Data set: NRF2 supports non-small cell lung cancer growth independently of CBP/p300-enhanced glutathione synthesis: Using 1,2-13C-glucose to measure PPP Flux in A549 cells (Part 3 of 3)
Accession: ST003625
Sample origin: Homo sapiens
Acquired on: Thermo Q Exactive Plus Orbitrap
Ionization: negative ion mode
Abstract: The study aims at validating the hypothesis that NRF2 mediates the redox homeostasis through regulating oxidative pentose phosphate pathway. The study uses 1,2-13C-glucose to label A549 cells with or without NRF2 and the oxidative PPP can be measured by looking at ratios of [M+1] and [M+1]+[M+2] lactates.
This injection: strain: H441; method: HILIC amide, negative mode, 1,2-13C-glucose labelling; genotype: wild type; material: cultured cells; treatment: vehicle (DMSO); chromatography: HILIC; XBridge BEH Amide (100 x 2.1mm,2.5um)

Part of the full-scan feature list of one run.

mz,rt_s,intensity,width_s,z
162.998,282,4.8e6,2,-
554.823,282,2.4e6,4,-
140.960,282,8.2e5,3,-
148.982,282,5.8e5,2,-
249.977,282,5.3e5,4,-
519.830,282,4.8e5,1,-
568.818,282,3.6e5,1,-
290.925,282,3.3e5,1,-
275.034,282,3.1e5,2,-
111.026,283,1.0e6,2,-
124.041,283,9.9e5,2,-
204.925,283,5.2e5,2,-
652.801,283,5.1e5,3,-
538.849,283,4.8e5,1,-
603.812,283,4.5e5,1,-
316.054,283,4.1e5,3,-
182.943,283,2.1e6,2,-
296.895,283,1.2e6,3,-
316.910,283,6.5e5,2,-
144.987,283,3.5e5,2,-
61.017,283,4.4e6,25,-
412.882,283,4.3e6,2,-
89.023,283,2.2e6,3,-
532.841,283,1.6e6,3,-
80.962,283,5.9e5,6,-
158.924,284,2.7e6,2,-
278.950,284,2.0e6,1,-
563.124,284,2.0e6,2,1
436.828,284,7.1e5,1,-
166.985,284,5.0e5,2,-
258.038,284,4.3e5,3,-
337.906,284,4.1e5,3,-
150.979,284,3.3e5,2,-
630.818,284,3.1e5,1,-
281.058,284,3.1e5,3,-
134.016,284,2.6e6,1,-
334.880,284,1.9e6,2,-
414.846,284,1.8e6,1,-
134.046,284,1.8e6,7,-
189.040,284,1.2e6,2,-
163.024,284,7.7e5,3,-
427.007,284,5.8e5,2,-
226.986,284,3.8e5,2,-
285.041,284,3.6e5,1,-
356.862,284,3.3e5,3,-
254.913,284,3.8e6,4,-
114.055,284,2.7e6,5,-
138.979,284,1.6e6,3,-
306.077,284,1.6e6,6,1
178.884,284,1.2e6,3,-
236.902,284,1.2e6,4,-
197.894,284,1.1e6,3,-
140.986,284,9.5e5,3,-
116.071,284,9.3e5,60,-
238.964,284,5.7e5,2,-
114.935,284,5.6e5,3,-
512.823,284,4.7e5,1,-
332.006,284,3.7e5,1,-
345.142,284,3.5e5,2,-
272.089,284,3.1e5,3,-
327.992,284,1.9e6,2,1
266.968,284,1.8e6,2,-
165.018,284,1.7e6,2,-
236.957,284,1.0e6,3,-
229.012,284,9.8e5,2,-
234.028,284,8.0e5,2,-
136.023,284,6.4e5,1,-
121.028,284,5.5e5,3,-
321.088,284,5.0e5,3,-
241.002,284,3.8e5,2,-
276.895,284,3.5e5,3,-
326.989,284,3.3e5,2,-
198.893,284,3.1e5,2,-
268.974,285,1.1e6,2,-
233.025,285,6.6e5,2,-
406.005,285,6.4e5,2,-
477.098,285,4.6e5,3,-
67.788,285,4.4e5,3,-
377.114,285,5.0e6,3,1
379.120,285,4.6e6,3,1
67.342,285,3.2e6,1,-
65.013,285,1.1e6,22,-
67.342,285,8.4e5,1,-
407.009,285,7.3e5,2,-
475.091,285,6.0e5,2,-
146.045,285,4.5e5,9,-
429.058,285,8.4e5,2,1
633.073,285,7.1e5,2,-
634.076,285,5.0e5,2,-
343.091,285,4.6e5,3,-
748.015,285,3.3e5,2,1
628.057,285,5.2e6,2,1
630.063,285,2.3e6,2,1
67.566,285,2.0e6,1,-
726.034,285,8.2e5,2,1
67.565,285,5.9e5,3,-
304.540,286,3.1e6,3,2
305.544,286,1.6e6,2,2
632.070,286,1.1e6,2,-
179.037,286,5.4e5,2,-
277.051,286,5.3e5,3,-
306.547,286,4.2e5,2,-
262.093,286,3.9e5,3,-
61.017,286,4.5e6,4,-
67.454,286,1.8e6,3,-
119.016,286,1.4e6,11,-
67.789,286,1.3e6,2,-
67.677,286,1.2e6,3,-
111.019,286,9.7e5,4,-
275.045,286,8.5e5,3,-
175.946,286,7.3e5,5,-
74.023,286,6.8e5,26,-
276.048,286,6.5e5,2,-
67.900,286,6.1e5,3,-
274.042,286,4.6e5,3,-
68.012,286,4.4e5,2,-
647.086,286,3.4e5,2,-
151.520,286,3.1e5,2,-
636.217,286,5.0e5,2,-
273.038,286,4.4e5,2,-
204.078,286,3.3e5,3,-
638.225,286,3.3e5,2,-
89.023,286,3.1e6,3,-
117.009,286,1.1e6,1,-
112.936,286,9.9e5,4,-
202.071,286,8.6e5,3,-
198.983,287,2.5e6,4,-
760.080,287,1.4e6,2,1
171.040,287,1.1e6,2,-
165.040,287,8.9e5,3,-
764.093,287,8.7e5,2,1
147.029,287,7.1e5,4,-
225.004,287,6.8e5,4,-
663.607,287,4.6e5,2,-
189.051,287,3.7e5,2,-
144.904,287,3.6e5,2,-
541.057,287,4.4e6,2,-
542.061,287,4.3e6,2,-
664.109,287,4.3e6,3,-
663.106,287,4.3e6,3,-
544.068,287,3.4e6,3,1
666.116,287,3.3e6,2,1
665.112,287,3.2e6,2,-
543.064,287,3.2e6,3,-
302.056,287,2.5e6,2,1
195.050,287,2.4e6,3,1
149.008,287,2.2e6,4,-
546.074,287,1.2e6,2,1
133.008,287,1.0e6,1,-
304.062,287,9.0e5,2,1
166.043,287,7.1e5,4,-
133.064,287,6.9e5,2,-
119.034,287,5.1e5,43,-
131.034,287,4.6e5,5,-
664.610,287,4.5e5,1,-
670.129,287,3.7e5,2,-
60.007,287,3.4e5,1,-
136.023,287,2.1e6,3,-
135.029,287,1.6e6,4,1
398.026,288,1.3e6,3,-
117.009,288,1.1e6,3,-
248.023,288,4.5e5,2,-
353.030,288,4.4e5,5,-
400.033,288,4.3e5,3,-
95.024,288,3.8e5,3,-
139.014,288,3.7e5,2,-
179.019,288,6.1e5,4,-
232.031,288,5.8e5,2,-
233.078,288,4.5e5,4,-
192.022,288,3.6e5,5,-
193.026,288,1.2e6,5,1
226.986,288,5.6e5,2,-
352.046,288,5.6e5,2,-
263.027,288,3.7e5,2,-
168.042,288,3.2e5,4,-
61.017,288,4.8e6,4,-
89.023,288,3.8e6,3,-
136.023,288,2.4e6,4,-
134.046,288,2.3e6,15,-
114.932,288,2.1e6,2,-
415.077,288,1.2e6,1,-
133.062,288,1.0e6,3,-
431.044,288,5.3e5,2,-
121.040,288,4.0e5,3,-
113.935,288,3.6e5,2,-
239.023,288,3.4e5,2,-
388.065,289,8.4e5,2,-
282.558,289,8.1e5,3,-
537.044,289,7.9e5,2,1
613.140,289,7.8e5,2,1
535.037,289,5.5e5,2,1
229.010,289,5.1e5,3,-
225.099,289,5.0e5,2,-
128.034,289,3.3e5,4,-
291.083,289,3.1e5,2,-
247.046,289,3.0e5,3,-
337.035,289,1.2e6,3,-
566.124,289,1.1e6,3,-
322.045,289,9.9e5,2,1
473.081,289,3.6e5,2,-
